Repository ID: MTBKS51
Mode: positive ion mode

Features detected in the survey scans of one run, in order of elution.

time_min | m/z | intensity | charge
16.65 | 441.355 | 1.5e2 | -
16.65 | 495.451 | 1.1e2 | -
16.65 | 699.590 | 7.0e1 | -
16.65 | 575.404 | 6.5e1 | -
16.65 | 669.583 | 5.9e1 | -
16.65 | 355.291 | 5.6e1 | -
16.65 | 805.535 | 5.3e1 | -
16.65 | 716.676 | 5.0e1 | -
16.65 | 433.344 | 4.9e1 | -
16.65 | 409.345 | 4.6e1 | -
16.66 | 516.435 | 1.1e2 | -
16.66 | 423.347 | 9.8e1 | -
16.66 | 585.490 | 9.6e1 | -
16.66 | 499.390 | 9.2e1 | -
16.66 | 429.235 | 8.5e1 | -
16.66 | 583.589 | 7.3e1 | -
16.66 | 381.316 | 6.8e1 | -
16.66 | 421.346 | 6.7e1 | -
16.66 | 533.354 | 6.2e1 | -
16.66 | 406.346 | 5.3e1 | -
16.66 | 497.365 | 3.7e1 | -
16.67 | 436.375 | 1.1e2 | -
16.67 | 599.512 | 1.0e2 | -
16.67 | 635.608 | 1.0e2 | -
16.67 | 451.393 | 8.9e1 | -
16.67 | 555.432 | 7.5e1 | -
16.67 | 439.391 | 7.0e1 | -
16.67 | 707.483 | 6.8e1 | -
16.67 | 291.250 | 5.6e1 | -
16.67 | 760.556 | 5.0e1 | -
16.67 | 718.702 | 4.7e1 | -
16.67 | 503.336 | 4.6e1 | -
16.67 | 389.282 | 4.6e1 | -
16.67 | 772.598 | 4.2e1 | -
16.67 | 336.285 | 3.8e1 | -
16.68 | 598.509 | 1.2e2 | -
16.68 | 638.635 | 1.1e2 | -
16.68 | 261.145 | 8.6e1 | -
16.68 | 783.555 | 8.6e1 | -
16.68 | 726.622 | 7.6e1 | -
16.68 | 458.356 | 3.9e1 | -
16.68 | 621.591 | 1.3e2 | -
16.68 | 684.580 | 1.2e2 | -
16.68 | 465.402 | 1.1e2 | -
16.68 | 569.570 | 8.1e1 | -
16.68 | 460.370 | 6.7e1 | -
16.68 | 102.092 | 6.4e1 | -
16.69 | 466.423 | 1.2e2 | -
16.69 | 479.417 | 1.2e2 | -
16.69 | 498.496 | 9.7e1 | -
16.69 | 663.468 | 6.8e1 | -
16.69 | 611.607 | 6.4e1 | -
16.69 | 567.444 | 5.9e1 | -
16.69 | 382.332 | 3.9e1 | -
16.70 | 523.480 | 1.4e2 | -
16.70 | 577.534 | 1.3e2 | -
16.70 | 558.475 | 1.2e2 | -
16.70 | 626.543 | 1.2e2 | -
16.70 | 559.472 | 1.1e2 | -
16.70 | 394.322 | 1.0e2 | -
16.70 | 655.544 | 8.9e1 | -
16.70 | 701.559 | 8.1e1 | -
16.70 | 682.596 | 7.6e1 | -
16.70 | 673.613 | 7.1e1 | -
16.70 | 313.235 | 6.2e1 | -
16.70 | 691.660 | 5.7e1 | -
16.70 | 651.525 | 4.9e1 | -
16.71 | 445.317 | 1.4e2 | -
16.71 | 533.464 | 1.2e2 | -
16.71 | 380.321 | 8.3e1 | -
16.71 | 702.664 | 6.9e1 | -
16.72 | 660.625 | 1.3e2 | -
16.72 | 714.572 | 7.4e1 | -
16.72 | 369.312 | 5.8e1 | -
16.72 | 531.374 | 5.3e1 | -
16.72 | 527.525 | 5.3e1 | -
16.73 | 543.440 | 1.2e2 | -
16.73 | 657.549 | 1.2e2 | -
16.73 | 501.402 | 1.0e2 | -
16.73 | 569.577 | 7.8e1 | -
16.73 | 540.435 | 7.5e1 | -
16.73 | 653.538 | 7.1e1 | -
16.73 | 486.391 | 6.7e1 | -
16.73 | 471.356 | 5.8e1 | -
16.73 | 434.366 | 4.7e1 | -
16.74 | 662.634 | 1.5e2 | -
16.74 | 599.488 | 1.3e2 | -
16.74 | 357.258 | 1.2e2 | 1
16.74 | 505.430 | 1.2e2 | -
16.74 | 491.414 | 1.1e2 | -
16.74 | 495.448 | 1.1e2 | -
16.74 | 459.349 | 1.0e2 | -
16.74 | 477.403 | 9.9e1 | -
16.74 | 585.489 | 9.1e1 | -
16.74 | 533.472 | 8.2e1 | -
16.74 | 644.483 | 7.2e1 | -
16.74 | 489.332 | 6.2e1 | -
16.74 | 367.307 | 6.1e1 | -
16.74 | 402.293 | 5.5e1 | -
16.74 | 679.670 | 4.9e1 | -
